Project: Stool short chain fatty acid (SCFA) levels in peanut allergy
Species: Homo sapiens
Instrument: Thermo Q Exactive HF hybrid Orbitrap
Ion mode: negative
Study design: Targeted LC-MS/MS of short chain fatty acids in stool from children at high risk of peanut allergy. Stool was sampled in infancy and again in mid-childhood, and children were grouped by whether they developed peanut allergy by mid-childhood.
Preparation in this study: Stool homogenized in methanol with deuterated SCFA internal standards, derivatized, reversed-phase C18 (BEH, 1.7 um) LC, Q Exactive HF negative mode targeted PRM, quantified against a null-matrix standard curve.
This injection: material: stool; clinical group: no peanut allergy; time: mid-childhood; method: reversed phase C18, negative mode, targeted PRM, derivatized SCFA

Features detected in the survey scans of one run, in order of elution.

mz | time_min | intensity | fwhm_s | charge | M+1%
310.0207 | 5.58 | 1.4e4 | 4 | - | -
184.0968 | 5.58 | 1.1e4 | 2 | - | -
314.0988 | 5.58 | 9.1e3 | 2 | - | -
231.0867 | 5.58 | 8.2e3 | 11 | - | -
199.0015 | 5.58 | 8.0e3 | 5 | - | -
161.0443 | 5.58 | 7.5e3 | 4 | - | -
203.0551 | 5.58 | 7.0e3 | 2 | - | -
157.8617 | 5.58 | 6.7e3 | 6 | - | -
184.8886 | 5.58 | 6.7e3 | 6 | - | -
452.8711 | 5.58 | 6.6e3 | 3 | - | -
163.9401 | 5.58 | 6.2e3 | 3 | - | -
388.0370 | 5.58 | 9.1e3 | 3 | - | -
469.9121 | 5.58 | 7.5e3 | 5 | - | -
342.0313 | 5.58 | 7.1e3 | 2 | - | -
227.0917 | 5.59 | 1.1e4 | 20 | - | -
383.8508 | 5.59 | 9.2e3 | 16 | - | -
250.9150 | 5.59 | 6.8e3 | 6 | - | -
289.8898 | 5.59 | 6.6e3 | 2 | - | -
152.8824 | 5.59 | 6.4e3 | 3 | - | -
263.0779 | 5.59 | 6.2e3 | 3 | - | -
189.0757 | 5.59 | 8.9e3 | 9 | - | -
235.8610 | 5.59 | 8.8e3 | 13 | - | -
271.1183 | 5.59 | 8.5e3 | 9 | - | -
196.8840 | 5.59 | 7.8e3 | 7 | - | -
272.8798 | 5.59 | 7.2e3 | 5 | - | -
209.0116 | 5.59 | 6.3e3 | 7 | - | -
170.8320 | 5.60 | 1.1e4 | 9 | - | -
369.8603 | 5.60 | 6.6e3 | 2 | - | -
196.9208 | 5.60 | 6.2e3 | 3 | - | -
169.8325 | 5.60 | 7.9e3 | 7 | - | -
460.8562 | 5.60 | 7.6e3 | 4 | - | -
225.0702 | 5.60 | 7.1e3 | 3 | - | -
464.8683 | 5.60 | 7.1e3 | 10 | - | -
392.1319 | 5.61 | 6.8e3 | 2 | - | -
329.1361 | 5.62 | 1.5e4 | 2 | - | -
295.1041 | 5.62 | 9.5e3 | 3 | - | -
375.1415 | 5.62 | 1.0e4 | 2 | - | -
199.0965 | 5.62 | 8.6e3 | 3 | - | -
259.8156 | 5.62 | 7.3e3 | 9 | - | -
251.9013 | 5.62 | 6.1e3 | 3 | - | -
331.0890 | 5.62 | 1.0e4 | 3 | - | -
174.9149 | 5.63 | 9.6e3 | 4 | - | -
167.8355 | 5.63 | 8.9e3 | 9 | - | -
390.8738 | 5.63 | 8.2e3 | 5 | - | -
217.0709 | 5.63 | 7.4e3 | 3 | - | -
367.9058 | 5.63 | 6.7e3 | 4 | - | -
186.9111 | 5.63 | 6.6e3 | 7 | - | -
346.1150 | 5.64 | 2.9e4 | 4 | - | -
188.8866 | 5.64 | 7.6e3 | 7 | - | -
400.9086 | 5.64 | 7.3e3 | 5 | - | -
273.0626 | 5.65 | 1.0e4 | 3 | - | -
209.9181 | 5.65 | 8.3e3 | 15 | - | -
352.9115 | 5.65 | 6.8e3 | 3 | - | -
432.8644 | 5.65 | 6.7e3 | 4 | - | -
296.9504 | 5.65 | 6.2e3 | 2 | - | -
488.8279 | 5.65 | 7.6e3 | 11 | - | -
424.9108 | 5.65 | 6.7e3 | 4 | - | -
430.8600 | 5.67 | 1.1e4 | 74 | - | -
390.9008 | 5.67 | 1.1e4 | 79 | - | -
273.1339 | 5.67 | 8.8e3 | 8 | - | -
384.8618 | 5.68 | 1.0e4 | 10 | - | -
390.8912 | 5.68 | 8.6e3 | 3 | - | -
181.0706 | 5.68 | 7.9e3 | 2 | - | -
267.9232 | 5.68 | 7.6e3 | 2 | - | -
463.8951 | 5.68 | 1.1e4 | 58 | - | -
301.0745 | 5.68 | 9.5e3 | 6 | - | -
187.0601 | 5.68 | 8.9e3 | 13 | - | -
183.9133 | 5.68 | 8.6e3 | 11 | - | -
312.8843 | 5.69 | 1.4e4 | 7 | - | -
229.1073 | 5.69 | 1.3e4 | 28 | - | -
306.1017 | 5.69 | 1.1e4 | 2 | - | -
312.0717 | 5.69 | 1.6e4 | 8 | - | -
202.9599 | 5.69 | 1.2e4 | 5 | - | -
181.9307 | 5.69 | 9.1e3 | 6 | - | -
462.8783 | 5.69 | 8.9e3 | 7 | - | -
326.8789 | 5.69 | 8.8e3 | 9 | - | -
199.0014 | 5.69 | 7.6e3 | 2 | - | -
436.8763 | 5.70 | 2.8e4 | 55 | - | -
288.9359 | 5.70 | 2.2e4 | 164 | - | -
245.1023 | 5.70 | 1.2e4 | 25 | - | -
217.1072 | 5.70 | 1.2e4 | 18 | - | -
373.9046 | 5.70 | 8.7e3 | 3 | - | -
452.8709 | 5.70 | 7.1e3 | 2 | - | -
323.9371 | 5.70 | 3.0e4 | 8 | - | -
255.9213 | 5.70 | 2.6e4 | 168 | - | -
228.9627 | 5.70 | 1.9e4 | 7 | - | -
297.9612 | 5.70 | 1.3e4 | 5 | - | -
356.9233 | 5.70 | 1.2e4 | 12 | - | -
296.9715 | 5.70 | 1.1e4 | 3 | - | -
433.1322 | 5.71 | 2.7e4 | 6 | - | -
265.0936 | 5.71 | 2.4e4 | 4 | - | -
297.0001 | 5.71 | 1.8e4 | 4 | - | -
244.9470 | 5.71 | 1.8e4 | 3 | - | -
174.9130 | 5.71 | 1.8e4 | 7 | - | -
332.9214 | 5.71 | 1.7e4 | 14 | - | -
333.9661 | 5.71 | 1.6e4 | 3 | - | -
450.0705 | 5.71 | 1.2e4 | 2 | - | -
411.8540 | 5.71 | 1.0e4 | 3 | - | -
399.9564 | 5.71 | 2.5e4 | 5 | - | -
294.8845 | 5.71 | 1.5e4 | 3 | - | -
272.8795 | 5.71 | 1.0e4 | 2 | - | -
246.9357 | 5.71 | 2.7e4 | 193 | - | -
153.0625 | 5.71 | 1.9e4 | 5 | - | -
200.1645 | 5.71 | 1.8e4 | 2 | - | -
429.1198 | 5.71 | 1.8e4 | 6 | - | -
356.9401 | 5.71 | 1.7e4 | 2 | - | -
376.9032 | 5.71 | 1.7e4 | 15 | - | -
196.3428 | 5.71 | 1.1e4 | 4 | - | -
229.9701 | 5.72 | 1.6e4 | 2 | - | -
322.9036 | 5.72 | 2.5e4 | 7 | - | -
372.9953 | 5.72 | 2.3e4 | 4 | - | -
298.9427 | 5.72 | 2.2e4 | 3 | - | -
239.0530 | 5.72 | 2.1e4 | 54 | - | -
234.0424 | 5.72 | 1.7e4 | 3 | - | -
294.9737 | 5.72 | 1.7e4 | 7 | - | -
384.8743 | 5.72 | 1.7e4 | 6 | - | -
179.0641 | 5.72 | 1.6e4 | 2 | - | -
168.9190 | 5.72 | 1.1e4 | 13 | - | -
250.9151 | 5.72 | 1.1e4 | 3 | - | -
320.9183 | 5.73 | 2.8e4 | 5 | - | -
232.0370 | 5.73 | 2.4e4 | 3 | - | -
477.9725 | 5.73 | 2.3e4 | 5 | - | -
271.0640 | 5.73 | 2.1e4 | 25 | - | -
236.0460 | 5.73 | 1.8e4 | 3 | - | -
317.8916 | 5.73 | 1.8e4 | 98 | - | -
206.5662 | 5.73 | 1.5e4 | 2 | - | -
284.9241 | 5.73 | 1.5e4 | 4 | - | -
282.9358 | 5.73 | 1.5e4 | 7 | - | -
187.9333 | 5.73 | 2.3e4 | 68 | - | -
283.0640 | 5.73 | 2.0e4 | 18 | - | -
261.0681 | 5.73 | 1.7e4 | 4 | - | -
197.8113 | 5.73 | 1.5e4 | 3 | - | -
293.9814 | 5.73 | 1.4e4 | 4 | - | -
313.1229 | 5.73 | 1.4e4 | 6 | - | -
343.8927 | 5.73 | 1.2e4 | 3 | - | -
180.9284 | 5.73 | 1.2e4 | 8 | - | -
200.1648 | 5.74 | 2.3e4 | 2 | - | -
203.3266 | 5.74 | 2.2e4 | 4 | - | -
384.8839 | 5.74 | 1.9e4 | 23 | - | -
285.0916 | 5.74 | 1.8e4 | 5 | - | -
175.9675 | 5.74 | 1.8e4 | 9 | - | -
258.0493 | 5.74 | 1.7e4 | 5 | - | -
227.9661 | 5.74 | 1.6e4 | 7 | - | -
176.0453 | 5.74 | 2.7e4 | 4 | - | -
215.0915 | 5.74 | 2.4e4 | 10 | - | -
396.9375 | 5.74 | 1.8e4 | 5 | - | -
166.9421 | 5.74 | 1.5e4 | 2 | - | -
432.1385 | 5.74 | 1.5e4 | 5 | - | -
329.1539 | 5.74 | 1.5e4 | 6 | - | -
273.0916 | 5.74 | 1.3e4 | 2 | - | -
200.0821 | 5.75 | 2.9e4 | 7 | - | -
150.0183 | 5.75 | 2.6e4 | 6 | - | -
253.9544 | 5.75 | 2.3e4 | 4 | - | -
474.9536 | 5.75 | 2.2e4 | 4 | - | -
316.8963 | 5.75 | 2.1e4 | 54 | - | -
426.1011 | 5.75 | 1.8e4 | 3 | - | -
314.9234 | 5.75 | 1.5e4 | 6 | - | -
447.0515 | 5.75 | 1.5e4 | 4 | - | -
181.0152 | 5.75 | 1.5e4 | 13 | - | -
464.8683 | 5.75 | 1.3e4 | 2 | - | -
393.1432 | 5.75 | 2.9e4 | 5 | - | -
295.9816 | 5.75 | 2.4e4 | 5 | - | -
213.0218 | 5.75 | 2.2e4 | 19 | - | -
174.9959 | 5.75 | 2.1e4 | 14 | - | -
180.9293 | 5.75 | 1.7e4 | 5 | - | -
292.9862 | 5.75 | 1.6e4 | 6 | - | -
369.9765 | 5.76 | 2.2e4 | 6 | - | -
162.9112 | 5.76 | 2.0e4 | 4 | - | -
162.0183 | 5.76 | 1.8e4 | 6 | - | -
244.9471 | 5.76 | 1.6e4 | 13 | - | -
273.0975 | 5.76 | 1.5e4 | 7 | - | -
244.8874 | 5.76 | 1.5e4 | 2 | - | -
154.9892 | 5.76 | 1.4e4 | 26 | - | -
193.3405 | 5.76 | 1.1e4 | 2 | - | -
241.0653 | 5.76 | 2.3e4 | 6 | - | -
290.9026 | 5.76 | 2.0e4 | 4 | - | -
427.0946 | 5.76 | 1.9e4 | 6 | - | -
160.9138 | 5.76 | 1.9e4 | 3 | - | -
150.9455 | 5.76 | 1.7e4 | 6 | - | -
224.6597 | 5.76 | 1.5e4 | 3 | - | -
388.8733 | 5.76 | 1.4e4 | 8 | - | -
291.9551 | 5.76 | 1.4e4 | 8 | - | -
288.9528 | 5.76 | 1.3e4 | 82 | - | -
183.0263 | 5.76 | 1.2e4 | 11 | - | -
311.0557 | 5.76 | 1.2e4 | 2 | - | -
154.9949 | 5.76 | 1.1e4 | 40 | - | -
326.1350 | 5.76 | 1.0e4 | 1 | - | -
322.0619 | 5.76 | 2.5e4 | 3 | - | -
164.0453 | 5.76 | 1.5e4 | 6 | - | -
217.1072 | 5.76 | 1.5e4 | 9 | - | -
216.8978 | 5.77 | 2.1e4 | 5 | - | -
188.2231 | 5.77 | 1.9e4 | 4 | - | -
250.8868 | 5.77 | 1.9e4 | 49 | - | -
207.0113 | 5.77 | 1.8e4 | 4 | - | -
191.1064 | 5.77 | 1.5e4 | 3 | - | -
255.0326 | 5.77 | 1.3e4 | 9 | - | -
165.9294 | 5.77 | 1.2e4 | 2 | - | -
410.9885 | 5.77 | 1.2e4 | 2 | - | -
311.9338 | 5.77 | 2.4e4 | 78 | - | -
317.9506 | 5.77 | 2.0e4 | 15 | - | -
